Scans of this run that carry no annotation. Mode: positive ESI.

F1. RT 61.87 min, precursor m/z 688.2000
+++ (> 25 %): m/z 430.289 431.266 432.237 433.260
++ (5–25 %): m/z 342.265 343.192 344.212 357.230 358.340 359.246 429.395 669.887 670.904 671.900

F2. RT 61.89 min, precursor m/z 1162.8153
+++ (> 25 %): m/z 657.997 658.910 674.884 675.838 677.032 839.209 1001.074 1003.180
++ (5–25 %): m/z 266.317 656.901 752.301 959.151 1120.975 1145.205

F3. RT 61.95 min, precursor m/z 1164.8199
+++ (> 25 %): m/z 378.154 492.691 588.793 624.789 658.894 750.708 764.055 869.233 1003.373 1106.083 1109.541 1147.255 1148.583
++ (5–25 %): m/z 678.028

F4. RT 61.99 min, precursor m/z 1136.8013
+++ (> 25 %): m/z 630.930 631.839 632.923 648.763 649.888 650.890 975.103
++ (5–25 %): m/z 510.410 603.832 619.631 620.877 634.876 796.962 813.038

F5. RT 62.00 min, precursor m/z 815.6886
+++ (> 25 %): m/z 184.169 632.844 656.005
++ (5–25 %): m/z 185.223 631.922 655.039 800.028
+ (≤ 5 %): m/z 186.178

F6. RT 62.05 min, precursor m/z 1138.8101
+++ (> 25 %): m/z 650.938 990.795 1081.709 1121.269
++ (5–25 %): m/z 442.920 464.527 493.484 555.196 615.010 797.041 879.077 911.050 949.436 987.979

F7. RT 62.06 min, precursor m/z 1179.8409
+++ (> 25 %): m/z 695.061 806.910 1125.051 1163.287
++ (5–25 %): m/z 577.500 654.787 693.006 757.927 818.095 841.984 1048.122 1049.277 1137.135 1146.373

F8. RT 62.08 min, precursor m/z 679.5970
+++ (> 25 %): m/z 566.347 567.350 623.410
++ (5–25 %): m/z 184.073 440.205 441.211 510.286 511.288
+ (≤ 5 %): m/z 185.080 249.004 289.252 565.343 640.868 661.657

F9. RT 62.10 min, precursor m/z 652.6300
+++ (> 25 %): m/z 282.279 300.289 634.611
++ (5–25 %): m/z 264.268 265.252 318.300 616.601
+ (≤ 5 %): m/z 268.263 286.274 335.330

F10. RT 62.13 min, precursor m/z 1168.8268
+++ (> 25 %): m/z 926.177 1007.010 1088.330 1150.575
++ (5–25 %): m/z 564.357 566.699 632.927 682.905 790.932 821.981 844.879 904.005 1008.166 1152.167

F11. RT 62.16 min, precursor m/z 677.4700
+++ (> 25 %): m/z 621.559
++ (5–25 %): m/z 565.534
+ (≤ 5 %): m/z 622.340

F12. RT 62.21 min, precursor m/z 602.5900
+++ (> 25 %): m/z 264.268
++ (5–25 %): m/z 252.268 282.279 602.584
+ (≤ 5 %): m/z 584.576

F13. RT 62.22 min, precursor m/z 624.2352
+++ (> 25 %): m/z 149.045 221.084 225.043 239.095 299.062
++ (5–25 %): m/z 167.055 227.022 281.051 295.103 355.070
+ (≤ 5 %): m/z 209.011 285.010 359.028 605.643

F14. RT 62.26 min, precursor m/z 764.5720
+++ (> 25 %): m/z 184.139 467.544 491.586 575.778 579.834
++ (5–25 %): m/z 185.090 465.665 577.845 578.769 677.726 729.749 745.906 746.917 747.955

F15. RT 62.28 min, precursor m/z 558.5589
+++ (> 25 %): m/z 265.036
++ (5–25 %): m/z 237.064 313.165 433.384 523.596 539.875 540.788 541.650
+ (≤ 5 %): m/z 266.158 347.421 434.316 502.611 503.232 514.518

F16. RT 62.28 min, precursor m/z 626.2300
+++ (> 25 %): m/z 149.045 221.084 222.084 223.080 225.043 227.039 239.095 295.103 297.100 299.062
++ (5–25 %): m/z 167.055 226.043 241.091 301.058

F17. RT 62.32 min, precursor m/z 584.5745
+++ (> 25 %): m/z 264.331
++ (5–25 %): m/z 236.294 264.951 566.764
+ (≤ 5 %): m/z 567.708

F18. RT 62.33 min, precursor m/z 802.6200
+++ (> 25 %): m/z 661.861
++ (5–25 %): m/z 184.115 185.062 659.885 660.879
+ (≤ 5 %): m/z 678.874 759.860 785.044

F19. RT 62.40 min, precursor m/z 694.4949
+++ (> 25 %): m/z 676.898
++ (5–25 %): m/z 636.900 675.957 677.831
+ (≤ 5 %): m/z 321.394 618.811 619.678 620.910 631.833 633.978 634.912 658.050 658.944 659.916

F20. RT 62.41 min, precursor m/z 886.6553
+++ (> 25 %): m/z 210.242 701.923 869.059
++ (5–25 %): m/z 246.132 745.866 799.863 826.840 827.847 854.751 868.218 869.956
+ (≤ 5 %): m/z 825.951 829.009 852.005

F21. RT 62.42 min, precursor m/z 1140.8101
+++ (> 25 %): m/z 556.518 582.506 1122.383 1123.280
++ (5–25 %): m/z 424.807 486.411 534.573 558.652 816.209 880.272 1009.126 1085.163 1094.833 1106.283

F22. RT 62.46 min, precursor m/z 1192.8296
+++ (> 25 %): m/z 582.694 1030.178 1031.131 1175.261
++ (5–25 %): m/z 527.802 584.498 790.959 817.908 824.722 869.127 906.040 1054.137 1130.196 1157.872

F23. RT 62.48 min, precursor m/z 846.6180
+++ (> 25 %): m/z 184.073
++ (5–25 %): m/z 146.982 185.077 186.077
+ (≤ 5 %): m/z 705.570 787.556

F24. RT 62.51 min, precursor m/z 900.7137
+++ (> 25 %): m/z 716.015 842.973 883.136
++ (5–25 %): m/z 316.394 426.953 577.863 605.894 645.853 715.211 813.420 840.998 841.967 882.228 884.085

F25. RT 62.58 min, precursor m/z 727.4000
+++ (> 25 %): m/z 708.955 709.699 710.589
++ (5–25 %): m/z 340.185 341.207 342.131 364.418 670.659 707.625
+ (≤ 5 %): m/z 354.371 390.452 391.432 671.661 683.854

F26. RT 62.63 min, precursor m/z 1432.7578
+++ (> 25 %): m/z 561.949 640.803 702.182 790.910 819.270 839.785 958.576 1066.408 1230.456 1256.131 1301.550 1356.623 1383.684 1415.725

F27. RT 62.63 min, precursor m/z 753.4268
+++ (> 25 %): m/z 628.943 629.925 709.817 710.791 735.983
++ (5–25 %): m/z 453.548 471.720 473.487 479.673 655.810 694.308 696.914 697.903 734.916

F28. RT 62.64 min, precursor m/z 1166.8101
+++ (> 25 %): m/z 313.068 538.877 581.946 589.974 592.810 606.691 661.812 679.874 794.855 882.488 897.118 1040.118 1110.322 1150.051

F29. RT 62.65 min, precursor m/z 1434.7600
+++ (> 25 %): m/z 439.368 499.673 515.621 661.117 833.456 939.095 993.404 1065.964 1124.528 1145.494 1246.826 1345.335 1399.576 1403.118

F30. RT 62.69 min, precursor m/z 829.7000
+++ (> 25 %): m/z 184.157 185.146 811.979
++ (5–25 %): m/z 186.120 688.863
+ (≤ 5 %): m/z 687.100 769.893 770.884 811.068

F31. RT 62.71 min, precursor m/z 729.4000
+++ (> 25 %): m/z 390.445 391.428 710.791 711.747 712.629
++ (5–25 %): m/z 342.234 343.174 392.405
+ (≤ 5 %): m/z 333.674 341.285 344.201 612.947 669.985 672.293

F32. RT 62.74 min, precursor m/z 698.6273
+++ (> 25 %): m/z 311.294 312.297 313.300 586.410
++ (5–25 %): m/z 275.034 309.247 335.259 365.294 380.113 388.887 456.885 512.860 585.411 642.516

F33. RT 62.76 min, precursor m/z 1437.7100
+++ (> 25 %): m/z 686.228 739.045 779.137 831.998 850.079 876.803 924.069 932.805 1001.465 1320.590 1346.768 1419.783 1420.670 1435.602

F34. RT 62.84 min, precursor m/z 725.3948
+++ (> 25 %): m/z 340.194 707.913 708.591
++ (5–25 %): m/z 707.018 709.213
+ (≤ 5 %): m/z 334.398 341.302 349.911 352.376 706.052

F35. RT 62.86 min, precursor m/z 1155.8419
+++ (> 25 %): m/z 568.557 569.681 571.907 668.208 711.902 950.156 968.042 994.268 995.049 1000.237 1078.230 1138.193 1139.145 1146.933

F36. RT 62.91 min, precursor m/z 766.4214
+++ (> 25 %): m/z 184.073 294.315 295.318
++ (5–25 %): m/z 120.966 146.981 164.008 296.323 625.516 641.604 642.602
+ (≤ 5 %): m/z 109.102 264.268 266.282 603.528

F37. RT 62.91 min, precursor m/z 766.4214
+++ (> 25 %): m/z 625.783 641.812 642.825 723.766 749.830
++ (5–25 %): m/z 493.596 668.189 668.820 707.756 709.057 709.784 710.806 748.083 749.014

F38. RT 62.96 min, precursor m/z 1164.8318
+++ (> 25 %): m/z 678.943
++ (5–25 %): m/z 394.726 449.857 644.891 660.778 679.810 841.042 892.116 898.278 898.966 1003.184 1069.128 1146.369 1147.413

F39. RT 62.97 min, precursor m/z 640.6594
+++ (> 25 %): m/z 296.331 622.654 640.661
++ (5–25 %): m/z 352.394 408.456 440.446 454.462 468.478 510.524 524.539 538.555 552.571 566.587 580.603

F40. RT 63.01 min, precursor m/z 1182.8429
+++ (> 25 %): m/z 696.964 858.783 991.046 1020.645 1021.302 1165.223
++ (5–25 %): m/z 510.488 601.530 679.662 789.422 841.102 941.194 977.517 1000.015

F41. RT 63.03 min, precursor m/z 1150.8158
+++ (> 25 %): m/z 548.496 644.971 646.694 664.736 989.017 1053.423 1119.379
++ (5–25 %): m/z 538.431 594.682 714.033 866.612 1039.405 1115.265 1116.497

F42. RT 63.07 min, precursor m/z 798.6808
+++ (> 25 %): m/z 184.127 657.819 780.956
++ (5–25 %): m/z 459.466 739.817
+ (≤ 5 %): m/z 358.170 618.822 636.884 739.004 780.213

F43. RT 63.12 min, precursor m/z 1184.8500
+++ (> 25 %): m/z 699.027 1023.157
++ (5–25 %): m/z 527.318 560.369 577.924 582.573 608.671 683.026 697.177 1024.339 1076.515 1080.937 1166.453 1167.209

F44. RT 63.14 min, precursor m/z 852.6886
+++ (> 25 %): m/z 711.855
++ (5–25 %): m/z 184.138 482.730 792.909 793.864
+ (≤ 5 %): m/z 483.787 672.876 835.147 835.885

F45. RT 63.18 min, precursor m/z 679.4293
+++ (> 25 %): m/z 567.456 623.477
++ (5–25 %): m/z 660.868 661.838
+ (≤ 5 %): m/z 511.399 624.174

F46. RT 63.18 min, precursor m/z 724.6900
+++ (> 25 %): m/z 666.968 679.581 681.731 706.956
++ (5–25 %): m/z 364.409 623.715 689.836 706.093 707.876
+ (≤ 5 %): m/z 538.743 600.799 605.734 668.917 682.865

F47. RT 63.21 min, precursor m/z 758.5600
+++ (> 25 %): m/z 364.372 392.430 395.467
++ (5–25 %): m/z 184.138 367.451 617.774 709.687 740.830
+ (≤ 5 %): m/z 365.422 393.400 739.950

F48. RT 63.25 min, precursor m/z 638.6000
+++ (> 25 %): m/z 267.268 281.248 282.251 283.264 311.294 323.331 338.314 620.635
++ (5–25 %): m/z 100.878 296.330 300.326 337.306 339.316 604.637

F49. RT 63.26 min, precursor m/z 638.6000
+++ (> 25 %): m/z 341.401 620.840
++ (5–25 %): m/z 281.302 282.331 283.299 338.373 603.720 604.775 619.869 621.717
+ (≤ 5 %): m/z 440.671 575.785 582.560 602.862

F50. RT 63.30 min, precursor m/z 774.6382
+++ (> 25 %): m/z 184.131 633.806
++ (5–25 %): m/z 184.803 757.013
+ (≤ 5 %): m/z 510.653 589.761 632.915 714.983 731.731 756.054

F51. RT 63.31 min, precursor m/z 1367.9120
+++ (> 25 %): m/z 587.743 755.628 819.577 821.632 822.848 846.600 1003.961 1007.982 1012.149 1146.483 1266.806 1309.656 1349.828 1350.582

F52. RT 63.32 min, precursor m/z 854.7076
+++ (> 25 %): m/z 184.073 671.614
++ (5–25 %): m/z 185.077 795.606
+ (≤ 5 %): m/z 124.999 207.998 670.605

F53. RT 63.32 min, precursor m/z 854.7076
+++ (> 25 %): m/z 795.867
++ (5–25 %): m/z 184.098 713.865 795.010 837.050
+ (≤ 5 %): m/z 669.814 671.922 712.932 767.747 796.987 837.907

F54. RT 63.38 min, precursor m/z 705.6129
+++ (> 25 %): m/z 184.148 564.818 687.001 687.905
++ (5–25 %): m/z 185.146 364.401 576.319 579.688 645.938 647.755 649.774 669.964 673.908 688.939

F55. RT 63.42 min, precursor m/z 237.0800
+++ (> 25 %): m/z 116.968 195.036
++ (5–25 %): m/z 134.978
+ (≤ 5 %): m/z 152.989 237.083

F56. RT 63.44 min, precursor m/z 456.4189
+++ (> 25 %): m/z 339.322 438.512 439.512
++ (5–25 %): m/z 326.367 340.398 344.950 368.688 382.443 396.325 399.453 421.446 424.714 428.717 440.685

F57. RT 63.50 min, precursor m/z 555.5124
+++ (> 25 %): m/z 201.224 538.788
++ (5–25 %): m/z 173.161 219.132 520.715 536.778 537.707
+ (≤ 5 %): m/z 145.185 158.206 497.510 509.836 519.808

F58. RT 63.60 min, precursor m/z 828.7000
+++ (> 25 %): m/z 184.122 643.844 687.822 810.962
++ (5–25 %): m/z 185.035 666.903 686.014 686.934 769.744
+ (≤ 5 %): m/z 665.839 688.471 768.691 771.194 811.808

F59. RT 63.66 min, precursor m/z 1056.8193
+++ (> 25 %): m/z 605.765 749.809 882.078 896.035 910.064 1039.180 1040.039
++ (5–25 %): m/z 428.525 470.571 603.903 775.453 865.039 997.198 998.954

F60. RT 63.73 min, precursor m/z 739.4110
+++ (> 25 %): m/z 340.108 722.339
++ (5–25 %): m/z 605.728 606.768 618.797 640.860 641.835 720.876
+ (≤ 5 %): m/z 364.293 615.870 619.873 676.981 683.880 723.092

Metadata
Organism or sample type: Homo sapiens
Instrument: LTQ Orbitrap Velos
Treatment: mock infection
Method: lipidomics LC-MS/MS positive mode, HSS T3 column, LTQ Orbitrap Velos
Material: primary human airway epithelial cells
Time: 0 h
Dataset: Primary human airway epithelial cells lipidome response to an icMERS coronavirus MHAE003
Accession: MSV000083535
